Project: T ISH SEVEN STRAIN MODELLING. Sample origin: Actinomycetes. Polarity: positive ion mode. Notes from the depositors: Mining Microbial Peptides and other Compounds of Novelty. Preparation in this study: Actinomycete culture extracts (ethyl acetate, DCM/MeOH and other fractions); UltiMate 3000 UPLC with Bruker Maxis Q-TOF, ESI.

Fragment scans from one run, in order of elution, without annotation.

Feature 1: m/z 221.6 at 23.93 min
Mass, Relative
59.0, 2
61.0, 2
63.9, 2
73.6, 4
73.6, 10
83.0, 5
87.5, 6
90.2, 4
129.9, 3
153.1, 3
181.4, 3
184.2, 3
190.0, 2
196.7, 11
196.8, 33
196.9, 11
202.2, 57
221.6, 100

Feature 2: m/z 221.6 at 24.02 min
Mass, Relative
69.3, 2
73.6, 11
83.0, 5
87.5, 7
87.9, 2
96.1, 2
109.1, 3
148.7, 3
158.7, 3
180.0, 2
184.1, 3
196.7, 10
196.8, 33
196.9, 10
200.0, 2
202.1, 17
202.2, 56
221.6, 100

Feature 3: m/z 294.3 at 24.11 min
Mass, Relative
79.8, 2
81.7, 3
83.0, 6
87.4, 4
87.5, 8
87.5, 3
90.3, 3
113.6, 2
157.2, 2
159.6, 3
163.9, 2
196.7, 3
196.7, 11
196.7, 7
196.8, 33
196.8, 6
196.9, 10
202.1, 14
202.2, 58
202.3, 14
221.6, 5
221.6, 100
225.3, 3
274.0, 2
294.2, 2
294.2, 3
294.3, 44
294.3, 6

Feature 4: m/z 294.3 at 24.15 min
Mass, Relative
73.6, 15
76.8, 2
83.0, 6
86.6, 2
87.4, 4
87.5, 7
103.0, 2
104.9, 2
138.1, 3
147.7, 3
184.0, 3
185.8, 3
196.7, 11
196.8, 34
196.9, 11
202.1, 15
202.2, 56
221.6, 100
244.5, 2
268.8, 2
294.3, 47

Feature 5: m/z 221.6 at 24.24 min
Mass, Relative
56.0, 2
61.0, 3
73.6, 13
78.0, 2
81.2, 3
83.0, 5
87.5, 6
95.0, 2
107.5, 3
121.1, 2
156.7, 2
166.3, 2
196.7, 10
196.8, 35
196.9, 9
202.2, 57
202.3, 16
221.6, 100

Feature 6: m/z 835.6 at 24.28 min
Mass, Relative
221.6, 100
221.6, 2
224.4, 2
227.5, 3
241.7, 2
242.8, 2
263.5, 2
270.3, 3
294.3, 7
294.3, 47
294.4, 8
312.1, 4
332.1, 19
333.4, 3
360.8, 3
361.0, 4
363.9, 3
427.0, 2
451.7, 3
533.5, 3
551.3, 16
562.4, 4
563.2, 5
564.0, 6
564.3, 4
787.2, 6
795.1, 2
809.0, 5

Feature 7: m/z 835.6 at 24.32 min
Mass, Relative
221.6, 2
221.6, 4
221.6, 100
294.3, 4
294.3, 49
294.4, 5
302.2, 2
332.1, 18
346.1, 2
360.4, 3
363.9, 3
370.7, 3
405.7, 3
424.3, 2
456.4, 3
486.4, 3
551.3, 14
563.2, 3
563.6, 4
564.0, 5
577.3, 2
675.6, 2
787.2, 9
835.6, 3

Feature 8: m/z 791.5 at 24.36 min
Mass, Relative
214.6, 2
220.1, 2
221.6, 4
221.6, 100
221.6, 5
221.7, 3
221.7, 3
289.8, 2
294.2, 3
294.3, 2
294.3, 51
312.1, 4
332.0, 19
360.8, 4
361.0, 3
363.9, 4
485.6, 3
507.3, 23
508.3, 4
561.6, 4
562.4, 4
563.2, 5
563.6, 4
564.0, 7
715.1, 3
750.1, 3
786.5, 3
787.2, 8

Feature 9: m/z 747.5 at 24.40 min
Mass, Relative
196.7, 11
196.7, 8
196.8, 34
196.8, 5
196.9, 10
202.1, 15
202.2, 5
202.2, 57
202.3, 14
221.6, 4
221.6, 4
221.6, 100
250.7, 3
294.2, 12
294.3, 46
294.4, 4
332.0, 19
352.9, 3
359.5, 3
360.8, 3
361.0, 4
363.9, 3
431.5, 3
463.2, 14
562.0, 3
563.2, 4
564.0, 5
722.5, 3

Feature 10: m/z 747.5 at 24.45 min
Mass, Relative
196.5, 2
196.7, 11
196.7, 9
196.8, 33
196.8, 4
196.8, 7
196.9, 11
202.1, 13
202.2, 58
202.3, 14
221.6, 100
221.7, 3
283.7, 2
294.3, 46
294.3, 7
332.1, 17
360.4, 3
360.8, 3
437.2, 3
443.2, 2
463.2, 16
561.6, 3
562.0, 4
563.2, 4
564.0, 6
566.8, 2
642.4, 2

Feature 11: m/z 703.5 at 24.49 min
Mass, Relative
184.0, 3
196.7, 9
196.7, 8
196.8, 32
196.8, 4
196.9, 11
197.0, 3
202.1, 14
202.2, 57
202.3, 16
221.6, 11
221.6, 100
236.0, 3
294.3, 4
294.3, 46
294.4, 4
316.1, 3
332.1, 19
360.8, 3
361.0, 3
363.9, 3
419.2, 17
562.0, 3
563.2, 4
563.6, 4
564.0, 5
564.4, 4
703.5, 3

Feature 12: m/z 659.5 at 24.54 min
Mass, Relative
184.2, 3
196.7, 10
196.7, 8
196.8, 33
196.8, 5
196.9, 9
201.8, 3
202.1, 15
202.2, 58
202.3, 15
221.6, 100
226.8, 3
272.0, 3
294.2, 3
294.3, 11
294.3, 11
294.3, 40
312.1, 4
332.0, 19
360.8, 3
363.9, 5
375.2, 9
462.2, 3
510.2, 3
510.5, 3
563.2, 4
564.0, 7
659.5, 4

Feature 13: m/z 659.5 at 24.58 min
Mass, Relative
184.2, 3
196.6, 3
196.7, 9
196.7, 7
196.8, 34
196.8, 7
196.9, 10
202.1, 16
202.2, 57
202.3, 17
202.4, 3
204.8, 3
221.5, 2
221.6, 3
221.6, 100
221.7, 3
294.2, 5
294.3, 51
294.4, 3
332.1, 19
360.8, 4
375.2, 8
423.3, 3
444.5, 2
562.0, 3
564.0, 5
594.3, 3
659.5, 3

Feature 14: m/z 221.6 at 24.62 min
Mass, Relative
59.1, 3
63.9, 3
67.0, 3
70.1, 2
73.6, 14
80.6, 3
81.0, 2
83.0, 6
87.5, 8
106.1, 2
138.0, 4
174.8, 3
184.1, 3
196.7, 10
196.8, 32
196.9, 8
202.2, 58
221.6, 100

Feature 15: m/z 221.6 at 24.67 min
Mass, Relative
58.9, 3
66.5, 3
67.0, 3
71.2, 3
73.6, 3
73.6, 11
73.6, 11
83.0, 5
87.5, 6
89.9, 3
98.9, 2
101.8, 3
101.8, 3
184.0, 3
184.2, 3
189.6, 3
196.7, 5
196.7, 10
196.7, 9
196.8, 34
196.8, 5
196.9, 11
202.1, 14
202.2, 58
202.2, 3
202.3, 16
221.5, 3
221.6, 100

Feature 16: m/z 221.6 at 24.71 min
Mass, Relative
60.1, 3
71.5, 3
73.6, 3
73.6, 15
73.6, 3
83.0, 5
87.1, 3
87.4, 2
87.5, 6
87.5, 3
97.1, 3
122.7, 3
165.1, 3
167.2, 2
180.7, 2
183.4, 3
196.7, 11
196.7, 8
196.8, 4
196.8, 33
196.8, 6
196.8, 7
196.9, 9
202.1, 13
202.2, 58
202.2, 3
202.3, 14
221.6, 100

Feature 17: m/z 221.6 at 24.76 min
Mass, Relative
64.7, 2
65.8, 3
73.6, 5
73.6, 15
83.0, 6
84.0, 2
87.5, 7
108.0, 2
110.0, 2
110.8, 2
129.3, 3
140.7, 3
141.1, 3
141.3, 3
142.9, 2
173.3, 3
196.7, 10
196.7, 8
196.8, 33
196.8, 4
196.9, 10
196.9, 3
202.1, 16
202.2, 58
202.3, 17
202.4, 3
221.6, 7
221.6, 100

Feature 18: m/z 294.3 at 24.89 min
Mass, Relative
70.9, 3
73.6, 18
83.0, 6
87.4, 4
87.5, 9
87.5, 4
125.4, 3
172.9, 3
184.3, 3
190.0, 3
196.7, 11
196.7, 7
196.8, 34
196.8, 5
196.9, 10
196.9, 3
202.1, 16
202.2, 58
202.3, 15
202.4, 3
221.6, 100
221.6, 4
233.1, 3
276.7, 3
294.3, 4
294.3, 49
294.4, 3
294.4, 3

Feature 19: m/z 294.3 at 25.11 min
Mass, Relative
73.6, 6
73.6, 15
74.6, 3
83.0, 5
84.4, 3
87.4, 3
87.5, 6
87.5, 3
131.6, 3
183.8, 3
184.2, 4
187.5, 3
196.7, 4
196.7, 10
196.7, 8
196.8, 33
196.8, 3
196.8, 5
196.9, 12
202.0, 3
202.1, 18
202.2, 57
202.3, 14
221.6, 100
226.3, 2
254.3, 3
294.3, 49
294.4, 9

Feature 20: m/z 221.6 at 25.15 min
Mass, Relative
66.9, 3
73.6, 3
73.6, 3
73.6, 15
79.9, 2
83.0, 6
87.4, 3
87.5, 7
103.8, 2
105.8, 3
133.5, 3
184.1, 4
184.2, 3
184.7, 2
194.8, 3
196.7, 10
196.7, 8
196.8, 34
196.8, 4
196.9, 10
197.5, 3
202.1, 14
202.2, 59
202.3, 15
204.9, 2
211.6, 3
221.6, 100

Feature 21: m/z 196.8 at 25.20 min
Mass, Relative
54.0, 7
55.4, 50
66.5, 8
70.3, 7
72.9, 6
73.6, 55
73.6, 14
75.6, 7
83.0, 22
87.4, 14
87.5, 21
88.3, 7
90.2, 11
96.7, 8
98.3, 7
164.6, 7
169.1, 7
184.1, 10
196.7, 30
196.7, 28
196.8, 9
196.8, 100
196.8, 16
196.9, 30
196.9, 10
196.9, 9

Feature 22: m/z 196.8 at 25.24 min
Mass, Relative
54.8, 8
55.4, 52
65.6, 8
73.6, 9
73.6, 12
73.6, 38
83.0, 17
87.4, 15
87.5, 18
108.9, 7
111.3, 8
113.0, 8
132.6, 9
134.4, 8
141.0, 9
144.8, 8
171.9, 6
184.2, 7
196.6, 12
196.7, 8
196.7, 32
196.7, 22
196.7, 10
196.8, 100
196.8, 19
196.9, 27
196.9, 9
196.9, 7

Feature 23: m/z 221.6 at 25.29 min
Mass, Relative
73.6, 16
75.1, 2
83.0, 7
87.5, 7
103.9, 2
115.0, 2
126.5, 3
135.6, 3
147.7, 3
184.2, 3
196.7, 11
196.8, 34
196.9, 11
202.2, 58
202.9, 3
205.1, 2
221.6, 100

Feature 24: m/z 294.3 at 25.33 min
Mass, Relative
71.9, 3
73.6, 15
83.0, 6
87.3, 3
87.5, 7
87.5, 4
113.0, 3
125.2, 3
141.1, 3
144.1, 3
184.0, 3
184.1, 3
184.2, 3
196.7, 9
196.7, 7
196.8, 34
196.8, 8
196.9, 11
196.9, 3
196.9, 3
202.1, 16
202.1, 3
202.2, 58
202.3, 15
221.6, 100
224.1, 3
294.3, 44
294.3, 9

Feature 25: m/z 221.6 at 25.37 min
Mass, Relative
73.6, 8
73.6, 14
83.0, 8
84.9, 2
87.4, 3
87.5, 7
95.8, 3
97.6, 3
105.6, 2
111.2, 3
122.1, 3
184.2, 4
187.3, 3
196.7, 9
196.7, 9
196.8, 31
196.8, 5
196.8, 7
196.9, 10
196.9, 3
196.9, 4
201.6, 3
202.1, 16
202.2, 57
202.3, 16
202.5, 3
214.3, 2
221.6, 100

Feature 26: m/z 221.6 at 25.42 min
Mass, Relative
52.0, 2
58.5, 3
72.7, 3
73.6, 5
73.6, 16
73.6, 4
74.5, 3
75.2, 3
75.7, 2
83.0, 6
87.4, 4
87.5, 7
87.5, 3
89.9, 3
103.9, 2
147.1, 2
183.5, 3
184.1, 4
196.7, 10
196.7, 7
196.8, 34
196.8, 4
196.8, 6
196.9, 10
202.1, 15
202.2, 59
202.3, 15
221.6, 100

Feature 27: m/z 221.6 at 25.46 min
Mass, Relative
54.0, 2
60.7, 3
63.5, 3
73.6, 14
82.4, 3
83.0, 5
87.5, 6
90.2, 3
116.9, 2
184.2, 4
196.7, 10
196.8, 33
196.9, 11
202.1, 14
202.2, 59
202.3, 16
221.6, 100

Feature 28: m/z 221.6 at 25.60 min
Mass, Relative
62.7, 3
73.6, 15
83.0, 6
87.5, 7
91.9, 3
112.9, 3
141.0, 3
160.8, 3
173.7, 2
196.7, 11
196.8, 33
196.9, 10
200.9, 3
202.2, 59
221.6, 100
221.7, 3

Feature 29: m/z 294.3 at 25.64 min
Mass, Relative
73.6, 18
83.0, 5
87.5, 6
87.5, 4
106.9, 3
106.9, 3
109.0, 2
141.1, 3
151.7, 3
184.2, 4
196.6, 3
196.7, 3
196.7, 10
196.7, 6
196.8, 35
196.8, 6
196.9, 10
202.1, 16
202.2, 3
202.2, 58
202.3, 15
217.5, 2
221.6, 6
221.6, 100
234.2, 2
294.3, 3
294.3, 49
294.4, 5

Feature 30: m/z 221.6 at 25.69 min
Mass, Relative
50.9, 3
57.2, 2
60.6, 2
73.6, 10
79.2, 2
83.0, 6
87.5, 7
111.4, 3
113.9, 2
138.0, 3
145.8, 2
184.2, 3
196.7, 11
196.8, 31
196.9, 10
196.9, 3
202.2, 57
221.6, 100

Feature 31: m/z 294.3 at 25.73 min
Mass, Relative
73.6, 14
81.9, 2
83.0, 6
87.5, 7
137.1, 3
184.0, 3
196.7, 11
196.8, 33
196.9, 10
202.2, 59
202.5, 3
205.1, 3
207.0, 2
221.6, 100
246.3, 2
250.5, 3
261.7, 3
264.6, 3
294.3, 48

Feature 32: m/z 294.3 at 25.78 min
Mass, Relative
73.6, 14
74.6, 2
83.0, 7
87.4, 3
87.5, 5
87.5, 4
91.6, 2
100.4, 3
103.8, 2
127.2, 2
137.9, 3
138.0, 2
184.1, 2
196.7, 10
196.7, 9
196.8, 33
196.8, 3
196.8, 7
196.9, 11
201.8, 3
202.1, 15
202.2, 59
202.3, 15
221.6, 100
221.7, 2
269.1, 3
294.2, 3
294.3, 46

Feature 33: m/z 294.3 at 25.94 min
Mass, Relative
80.5, 3
82.0, 3
83.0, 5
87.5, 7
87.5, 4
90.3, 3
97.2, 2
107.1, 2
131.8, 3
140.9, 3
141.0, 2
147.9, 3
184.2, 4
196.7, 10
196.7, 10
196.8, 35
196.8, 5
196.9, 11
202.1, 17
202.2, 60
202.3, 16
202.4, 3
221.6, 4
221.6, 100
221.7, 3
264.3, 3
294.3, 11
294.3, 48

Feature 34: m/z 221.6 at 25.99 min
Mass, Relative
50.3, 3
63.3, 3
69.8, 2
73.6, 16
82.9, 2
83.0, 6
87.4, 4
87.5, 7
125.0, 2
138.8, 2
184.1, 4
196.7, 5
196.7, 10
196.7, 8
196.8, 33
196.8, 3
196.8, 6
196.9, 10
196.9, 3
202.1, 15
202.2, 56
202.2, 4
202.3, 16
202.6, 2
202.8, 3
221.6, 5
221.6, 100
221.7, 6

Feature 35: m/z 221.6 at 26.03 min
Mass, Relative
55.2, 2
73.6, 13
82.4, 2
83.0, 7
87.5, 6
87.9, 2
109.9, 3
159.9, 3
174.6, 3
175.5, 3
184.1, 3
196.7, 10
196.8, 34
196.9, 10
202.2, 59
221.6, 100

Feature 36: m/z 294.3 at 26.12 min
Mass, Relative
71.4, 2
73.6, 4
73.6, 16
83.0, 6
84.1, 3
87.5, 7
87.5, 3
90.3, 3
99.0, 3
111.3, 3
124.8, 2
170.0, 2
183.4, 3
184.1, 3
196.7, 10
196.7, 9
196.8, 34
196.8, 5
196.9, 11
196.9, 4
202.1, 15
202.2, 57
202.3, 13
202.4, 3
221.6, 3
221.6, 100
294.3, 4
294.3, 48

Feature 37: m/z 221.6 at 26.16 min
Mass, Relative
72.6, 3
73.6, 7
73.6, 4
73.6, 10
83.0, 6
85.0, 3
87.4, 3
87.5, 5
88.9, 3
89.8, 3
97.9, 3
165.0, 3
184.2, 3
188.3, 3
196.5, 3
196.7, 3
196.7, 10
196.7, 7
196.8, 4
196.8, 33
196.8, 6
196.9, 10
202.1, 16
202.2, 58
202.2, 3
202.2, 3
202.3, 16
221.6, 100

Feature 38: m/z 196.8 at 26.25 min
Mass, Relative
55.4, 51
57.9, 8
68.3, 8
70.2, 8
73.6, 15
73.6, 48
78.4, 9
83.0, 18
87.4, 9
87.5, 21
87.5, 9
88.9, 7
90.2, 8
95.3, 8
138.0, 8
141.5, 9
152.1, 7
156.9, 8
170.9, 7
183.5, 9
184.1, 8
184.2, 10
196.7, 13
196.7, 30
196.7, 27
196.8, 100
196.8, 23
196.9, 33

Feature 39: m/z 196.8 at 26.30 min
Mass, Relative
50.1, 7
55.4, 8
55.4, 51
57.1, 7
73.6, 13
73.6, 43
77.4, 8
82.1, 7
83.0, 14
87.5, 19
87.5, 7
93.0, 6
93.1, 6
95.8, 7
109.3, 7
123.2, 7
137.0, 7
143.5, 7
147.7, 7
167.4, 8
184.0, 9
184.2, 8
196.7, 33
196.7, 27
196.8, 9
196.8, 100
196.8, 20
196.9, 27

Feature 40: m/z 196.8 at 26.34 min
Mass, Relative
50.6, 8
53.9, 7
54.8, 7
55.4, 49
73.6, 40
73.6, 16
73.6, 14
76.4, 7
83.0, 18
85.5, 8
87.4, 11
87.5, 18
87.5, 9
152.9, 7
175.1, 8
178.9, 9
196.6, 10
196.7, 12
196.7, 29
196.7, 25
196.7, 11
196.8, 100
196.8, 14
196.9, 25
196.9, 8

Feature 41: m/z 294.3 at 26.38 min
Mass, Relative
72.7, 3
73.6, 3
73.6, 16
83.0, 6
86.2, 2
87.4, 2
87.5, 7
87.5, 4
116.0, 2
126.6, 3
138.0, 2
155.6, 2
184.1, 3
184.2, 4
196.7, 9
196.7, 8
196.7, 4
196.8, 34
196.8, 7
196.9, 10
202.1, 16
202.2, 58
202.3, 15
202.4, 2
211.5, 3
221.6, 100
294.3, 49
294.4, 3

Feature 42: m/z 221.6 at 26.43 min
Mass, Relative
59.5, 2
73.6, 16
75.5, 2
82.3, 3
83.0, 5
87.5, 7
87.5, 4
89.2, 2
126.1, 3
133.0, 2
138.3, 3
139.7, 3
169.1, 2
177.4, 2
184.1, 3
191.2, 2
196.7, 8
196.7, 8
196.7, 3
196.8, 34
196.8, 6
196.9, 10
202.1, 15
202.2, 58
202.3, 15
221.6, 100
221.7, 4

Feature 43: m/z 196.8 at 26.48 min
Mass, Relative
53.4, 8
55.4, 55
61.4, 9
64.0, 6
73.6, 31
73.6, 29
75.8, 8
83.0, 22
87.4, 10
87.5, 21
87.5, 10
119.0, 7
122.5, 9
128.8, 8
130.8, 7
139.3, 8
144.8, 9
156.9, 7
162.1, 7
183.8, 7
184.1, 8
196.6, 11
196.7, 33
196.7, 21
196.8, 100
196.8, 20
196.9, 29

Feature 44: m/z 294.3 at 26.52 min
Mass, Relative
73.6, 17
80.7, 3
81.9, 3
83.0, 6
87.4, 3
87.5, 6
88.0, 3
99.2, 3
155.9, 3
158.5, 3
170.9, 3
184.1, 3
184.2, 4
196.7, 11
196.7, 8
196.8, 33
196.8, 6
196.9, 12
196.9, 3
202.0, 3
202.1, 14
202.2, 57
202.3, 15
221.6, 100
221.7, 4
247.8, 3
294.2, 3
294.3, 50

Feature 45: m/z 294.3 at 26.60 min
Mass, Relative
73.6, 8
73.6, 10
83.0, 7
87.4, 3
87.5, 8
87.5, 4
90.1, 2
109.7, 2
118.9, 3
134.7, 2
140.4, 3
184.2, 4
196.7, 10
196.7, 7
196.8, 33
196.8, 6
196.9, 11
196.9, 4
196.9, 3
202.1, 14
202.2, 58
202.3, 14
221.6, 100
231.7, 2
251.8, 3
279.6, 3
294.2, 5
294.3, 36

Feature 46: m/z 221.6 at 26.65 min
Mass, Relative
68.0, 2
73.6, 7
73.6, 11
73.6, 8
73.6, 4
79.6, 3
83.0, 7
87.4, 4
87.5, 6
90.2, 3
97.0, 2
121.4, 3
159.2, 3
183.5, 3
183.5, 3
184.1, 2
184.2, 3
196.6, 3
196.7, 10
196.7, 7
196.8, 33
196.8, 6
196.9, 12
201.8, 3
202.1, 17
202.2, 57
202.3, 15
221.6, 100

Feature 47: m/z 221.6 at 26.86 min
Mass, Relative
52.4, 2
63.6, 3
73.6, 6
73.6, 15
73.6, 5
83.0, 6
87.4, 3
87.5, 7
89.1, 2
89.5, 2
95.2, 2
147.3, 3
156.8, 2
168.9, 2
184.2, 3
187.0, 2
196.7, 10
196.7, 9
196.8, 32
196.8, 6
196.9, 11
196.9, 3
202.1, 16
202.2, 57
202.3, 16
221.6, 7
221.6, 100
221.7, 5

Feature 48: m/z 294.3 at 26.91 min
Mass, Relative
73.6, 9
73.6, 13
79.4, 2
83.0, 6
84.3, 2
87.5, 7
114.4, 3
184.1, 3
196.6, 3
196.7, 3
196.7, 9
196.7, 8
196.8, 33
196.8, 7
196.9, 9
202.0, 3
202.1, 14
202.2, 59
202.3, 15
202.5, 2
203.3, 3
221.3, 3
221.6, 3
221.6, 100
221.7, 3
239.1, 3
294.3, 46
294.3, 6

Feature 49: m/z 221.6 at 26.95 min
Mass, Relative
53.4, 2
59.1, 2
73.6, 10
83.0, 6
87.5, 7
122.8, 2
130.3, 3
137.0, 2
137.7, 3
142.1, 3
196.7, 10
196.8, 33
196.9, 11
202.2, 59
221.6, 100

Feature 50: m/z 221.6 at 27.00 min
Mass, Relative
53.4, 2
55.3, 3
66.6, 3
73.6, 5
73.6, 12
73.6, 3
74.7, 3
83.0, 6
87.4, 3
87.5, 7
141.0, 3
145.3, 3
146.2, 2
184.1, 4
184.2, 3
196.7, 10
196.7, 8
196.8, 35
196.8, 5
196.8, 4
196.9, 10
196.9, 3
201.9, 3
202.1, 15
202.2, 57
202.3, 13
221.6, 100
221.7, 3

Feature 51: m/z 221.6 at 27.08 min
Mass, Relative
56.8, 3
59.0, 2
73.6, 16
80.4, 2
83.0, 5
87.4, 4
87.5, 6
87.5, 3
90.2, 2
107.1, 3
122.2, 2
133.5, 2
141.0, 3
143.9, 3
151.5, 2
196.7, 3
196.7, 11
196.7, 8
196.8, 34
196.8, 6
196.9, 11
202.1, 16
202.2, 57
202.3, 15
206.3, 3
221.6, 100
